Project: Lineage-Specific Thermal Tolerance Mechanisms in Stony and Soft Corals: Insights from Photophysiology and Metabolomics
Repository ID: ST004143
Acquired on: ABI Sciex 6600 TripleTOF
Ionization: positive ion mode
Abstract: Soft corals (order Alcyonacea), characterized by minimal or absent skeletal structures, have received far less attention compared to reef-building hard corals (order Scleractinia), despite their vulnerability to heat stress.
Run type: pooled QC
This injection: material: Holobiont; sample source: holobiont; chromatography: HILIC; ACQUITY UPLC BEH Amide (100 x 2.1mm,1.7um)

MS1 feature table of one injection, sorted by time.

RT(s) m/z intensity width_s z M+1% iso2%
300 94.065 9.7e5 9 - - -
300 113.107 2.3e6 6 - - -
300 343.147 2.1e6 4 - - -
300 111.092 1.9e6 9 - - -
300 250.054 1.6e6 7 - - -
301 128.071 6.2e6 9 - - -
301 228.072 3.9e6 6 - - -
301 244.049 2.7e6 5 - - -
301 275.160 2.1e6 5 - - -
301 84.081 1.6e6 5 - - -
302 410.276 4.0e6 4 - - -
302 104.109 1.7e6 11 - - -
302 85.028 1.1e7 3 - - -
302 423.138 1.0e7 3 - - -
302 168.064 3.7e6 3 - - -
302 145.049 2.7e6 4 - - -
302 218.139 2.2e6 3 - - -
302 232.154 1.7e6 5 - - -
302 138.055 1.0e6 5 - - -
302 307.150 1.0e6 7 - - -
302 141.005 9.6e5 5 - - -
303 318.116 6.0e6 4 - - -
303 277.089 5.9e6 5 - - -
303 97.076 4.5e6 54 - - -
303 325.131 2.3e6 9 - - -
303 190.107 2.2e6 9 - - -
303 205.121 2.1e6 3 - - -
303 201.087 1.2e6 8 - - -
303 126.066 1.0e6 10 - - -
303 214.108 1.0e6 7 - - -
304 361.161 4.0e6 4 - - -
304 192.079 2.9e6 3 - - -
304 472.254 2.7e6 3 - - -
304 137.082 1.2e6 9 - - -
304 504.154 1.1e6 5 - - -
304 306.166 1.1e6 7 - - -
304 140.093 1.0e6 8 - - -
304 117.066 9.6e5 7 - - -
304 244.167 5.8e6 4 - - -
304 274.103 5.3e6 7 - - -
304 101.079 4.1e6 9 - - -
304 125.082 2.9e6 14 - - -
304 200.032 1.8e6 9 - - -
304 73.076 1.1e6 8 - - -
304 152.082 1.0e6 9 - - -
305 118.086 6.4e6 8 - - -
305 220.129 2.5e6 9 - - -
305 164.093 1.7e6 13 - - -
305 112.087 1.5e6 11 - - -
305 273.144 1.5e6 5 - - -
305 173.082 1.2e6 11 - - -
305 177.113 1.1e6 5 - - -
306 126.077 6.7e6 9 - - -
306 180.077 3.9e6 3 - - -
306 130.086 3.3e6 5 - - -
306 98.071 5.1e6 19 - - -
306 276.155 3.4e6 6 - - -
306 162.085 3.2e6 5 - - -
306 90.055 2.9e6 3 - - -
306 146.091 2.6e6 7 - - -
306 166.097 1.0e6 7 - - -
307 228.145 5.3e6 4 - - -
307 101.071 4.4e6 11 - - -
307 203.103 2.9e6 5 - - -
307 162.084 2.6e6 9 - - -
307 196.096 1.9e6 3 - - -
307 188.092 1.7e6 9 - - -
307 214.144 1.4e6 4 - - -
307 115.050 1.2e6 16 - - -
307 97.040 1.1e6 7 - - -
307 202.108 1.1e6 7 - - -
308 204.105 7.7e6 3 - - -
308 301.139 3.7e6 3 - - -
308 192.123 3.4e6 11 - - -
308 398.374 1.9e6 9 - - -
308 158.081 1.7e6 8 - - -
308 71.060 1.6e6 7 - - -
309 170.048 2.8e6 3 - - -
310 87.044 8.7e6 5 - - -
310 71.061 3.5e6 3 - - -
310 101.095 1.3e6 5 - - -
310 129.066 1.2e6 13 - - -
310 86.060 9.3e6 4 - - -
310 156.113 5.2e6 5 - - -
310 88.087 3.9e6 5 - - -
310 193.020 2.8e6 5 - - -
310 404.993 1.5e6 8 - - -
310 100.087 1.4e6 7 - - -
310 159.067 1.1e6 25 - - -
311 319.186 1.3e7 3 - - -
311 341.168 8.5e6 3 - - -
311 333.213 4.6e6 3 - - -
311 123.092 1.1e6 44 - - -
312 245.149 4.5e6 7 - - -
312 125.025 1.1e6 26 - - -
312 203.103 2.8e6 6 - - -
312 322.990 1.5e6 7 - - -
312 228.145 1.3e6 5 - - -
313 160.088 7.7e6 4 - - -
313 289.139 5.2e6 4 - - -
